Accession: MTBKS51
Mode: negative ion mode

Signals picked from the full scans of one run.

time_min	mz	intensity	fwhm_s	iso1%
1.21	272.086	7.4e1	6	-
1.22	358.987	7.4e1	8	-
1.27	137.006	4.2e1	8	-
1.29	565.039	6.8e1	11	-
1.30	358.024	4.4e2	5	-
1.30	557.944	9.1e1	5	-
1.31	424.017	2.0e3	4	-
1.31	423.027	2.0e3	3	-
1.31	883.002	1.1e3	2	27
1.31	845.046	9.3e2	2	32
1.31	425.026	2.5e2	3	-
1.31	1152.134	2.2e2	2	40
1.31	501.976	2.0e2	3	-
1.31	897.961	1.8e2	2	-
1.31	426.016	1.5e2	4	-
1.31	867.028	9.7e1	3	-
1.31	572.902	8.6e1	4	-
1.31	887.000	7.9e1	2	-
1.31	520.929	7.0e1	4	-
1.31	849.039	6.4e1	2	-
1.32	358.022	6.1e2	3	-
1.33	767.058	6.2e1	4	22
1.34	254.078	5.0e1	3	-
1.35	337.073	1.6e2	4	-
1.39	137.007	4.7e1	3	-
1.46	344.030	2.0e2	10	-
1.46	637.111	8.1e1	6	-
1.46	160.006	5.6e1	8	-
1.46	705.027	4.3e1	8	-
1.47	272.086	2.6e2	9	14
1.47	359.992	1.9e2	9	26
1.47	254.075	1.7e2	9	-
1.47	667.069	1.6e2	7	-
1.47	307.078	1.5e2	9	-
1.47	143.045	9.5e1	9	-
1.47	651.112	9.1e1	7	-
1.47	308.074	8.5e1	5	-
1.47	330.032	4.4e1	9	-
1.48	306.069	9.6e2	8	-
1.48	358.986	2.1e2	10	-
1.48	128.034	8.7e1	8	-
1.48	179.045	5.9e1	8	-
1.49	666.062	2.0e2	7	-
1.49	210.085	7.5e1	6	-
1.49	338.064	7.0e1	7	-
1.49	404.044	4.6e1	4	24
1.49	669.081	4.6e1	4	-
1.49	328.059	4.0e1	5	-
1.50	288.064	9.4e1	9	-
1.50	668.068	6.0e1	5	-
1.51	137.005	4.7e1	5	-
1.52	565.041	4.3e1	3	-
1.56	540.046	3.1e2	5	18
1.63	436.037	2.5e2	8	-
1.66	438.032	5.1e1	10	-
1.66	437.038	4.7e1	10	-
1.67	128.034	4.1e1	7	-
1.84	330.118	8.2e1	4	-
1.87	763.206	1.3e2	3	33
1.89	427.141	1.4e2	4	-
1.89	611.135	7.9e2	4	25
1.89	665.055	7.9e1	6	-
1.89	664.050	7.2e1	4	-
1.89	649.090	5.3e1	4	-
1.89	399.142	4.8e1	3	-
1.91	513.139	7.3e1	5	22
1.95	1241.370	4.2e1	3	-
1.97	515.153	1.2e2	4	21
1.98	763.204	1.2e2	3	31
1.99	645.175	4.6e1	6	-
2.01	450.051	9.2e1	4	-
2.02	647.198	1.3e2	3	29
2.05	162.057	8.6e1	3	-
2.05	114.054	8.5e1	4	-
2.05	133.049	7.4e1	4	-
2.05	685.177	7.0e1	4	26
2.10	137.007	5.4e1	40	-
2.11	645.185	5.0e1	3	-
2.13	559.184	4.1e1	3	-
2.22	303.068	6.0e1	4	-
2.24	500.135	3.1e2	3	-
2.29	643.109	1.4e2	5	31
2.32	590.024	5.4e1	3	-
2.33	536.106	6.0e2	3	26
2.37	137.008	5.3e1	21	-
2.40	481.054	2.4e2	2	-
2.40	464.068	2.2e2	3	-
2.42	224.053	1.9e2	4	-
2.47	303.068	1.2e2	2	-
2.58	813.058	4.5e2	3	30
2.58	485.984	3.7e2	3	-
2.58	487.981	7.7e1	2	17
2.58	733.106	7.5e1	4	-
2.58	465.047	5.6e1	4	-
2.58	858.112	5.5e1	3	-
2.59	408.019	2.3e3	3	-
2.59	407.027	2.3e3	3	-
2.59	406.631	4.2e2	2	-
2.59	463.044	4.1e2	3	-
2.59	865.969	4.0e2	3	34
2.59	479.038	3.3e2	4	21
2.59	406.503	3.2e2	2	-
2.59	504.945	1.9e2	4	22
2.59	1274.010	1.7e2	3	-
2.59	835.036	1.5e2	3	-
2.59	837.022	1.4e2	3	42
2.59	851.018	1.4e2	3	-
2.59	410.033	1.4e2	3	-
2.59	1273.005	1.0e2	3	-
2.59	259.010	9.3e1	3	-
2.59	248.846	6.1e1	4	-
2.59	461.030	5.6e1	4	-
2.59	274.989	4.9e1	3	-
2.60	422.022	4.9e2	4	17
2.60	409.034	2.2e2	4	-
2.60	477.021	1.8e2	5	-
2.60	423.024	7.4e1	8	-
2.66	459.991	5.0e1	3	-
2.67	316.073	3.4e2	3	22
2.67	413.987	9.8e1	3	-
2.67	152.011	5.1e1	3	-
2.68	374.055	3.0e2	4	-
2.69	322.092	1.0e2	3	-
2.71	218.101	4.3e1	2	-
2.74	727.190	4.9e1	4	25
2.76	338.089	5.6e1	5	-
2.82	339.120	5.5e1	3	-
2.82	161.080	1.1e2	3	-
2.87	478.077	1.8e3	3	23
2.87	576.998	7.5e1	2	-
2.88	197.043	5.8e1	3	-
2.88	315.071	5.3e1	4	-
2.91	137.007	5.2e1	27	-
2.98	727.184	2.7e2	3	28
3.03	137.008	5.6e1	14	-
3.04	429.130	4.1e1	4	-
3.13	518.965	4.2e1	3	-
3.14	436.036	5.2e2	3	-
3.14	421.046	3.2e2	3	-
3.14	422.039	3.1e2	3	15
3.14	438.033	9.2e1	3	-
3.15	508.092	4.1e2	3	-
3.16	323.130	5.0e2	3	-
3.21	285.057	3.8e2	3	-
3.22	161.079	1.8e2	3	11
3.24	137.018	9.7e1	2	-
3.27	285.019	6.2e1	3	-
3.28	267.086	9.0e1	2	-
3.31	343.063	1.2e2	3	-
3.31	552.178	7.6e1	3	-
3.38	591.014	2.4e2	2	-
3.38	1038.119	1.7e2	2	-
3.39	494.093	3.1e3	3	12
3.39	428.100	4.7e2	3	-
3.39	985.207	3.5e2	2	44
3.39	1487.177	9.9e1	3	-
3.39	964.125	9.9e1	3	-
3.39	492.619	7.6e1	2	-
3.40	940.154	1.1e3	3	40
3.40	572.057	3.5e2	2	23
3.40	860.199	2.2e2	2	-
3.40	994.069	1.2e2	3	88
3.40	962.139	8.9e1	4	40
3.40	430.099	5.9e1	3	-
3.40	821.171	5.0e1	3	-
3.40	1091.041	4.9e1	3	-
3.40	1446.146	4.6e1	2	-
3.40	1390.203	4.4e1	2	-
3.41	448.038	3.3e3	2	-
3.41	447.684	1.3e3	2	-
3.41	815.149	9.1e2	3	36
3.41	895.104	7.4e2	3	35
3.41	447.546	6.5e2	2	-
3.41	450.043	4.3e2	3	-
3.41	948.019	3.8e2	4	42
3.41	527.007	3.6e2	3	-
3.41	479.040	3.2e2	4	23
3.41	1024.165	1.4e2	2	-
3.41	259.011	1.4e2	3	-
3.41	1441.121	1.3e2	3	127
3.41	933.053	1.0e2	4	-
3.41	545.015	8.0e1	3	-
3.41	576.110	7.7e1	4	-
3.41	248.846	6.8e1	3	-
3.41	477.028	6.5e1	3	-
3.41	975.056	5.1e1	2	-
3.41	446.304	4.9e1	4	-
3.41	274.989	4.8e1	3	-
3.41	609.097	4.6e1	4	-
3.42	388.070	2.2e2	3	-
3.42	917.087	1.8e2	4	41
3.42	463.049	1.6e2	3	-
3.42	1397.086	1.4e2	3	-
3.42	446.695	1.2e2	5	-
3.42	597.934	4.5e1	4	-
3.42	463.044	1.4e2	5	-
3.43	545.965	1.6e2	3	-
3.43	452.044	4.7e1	7	-
3.44	385.109	8.2e1	3	-
3.45	223.058	2.3e2	3	-
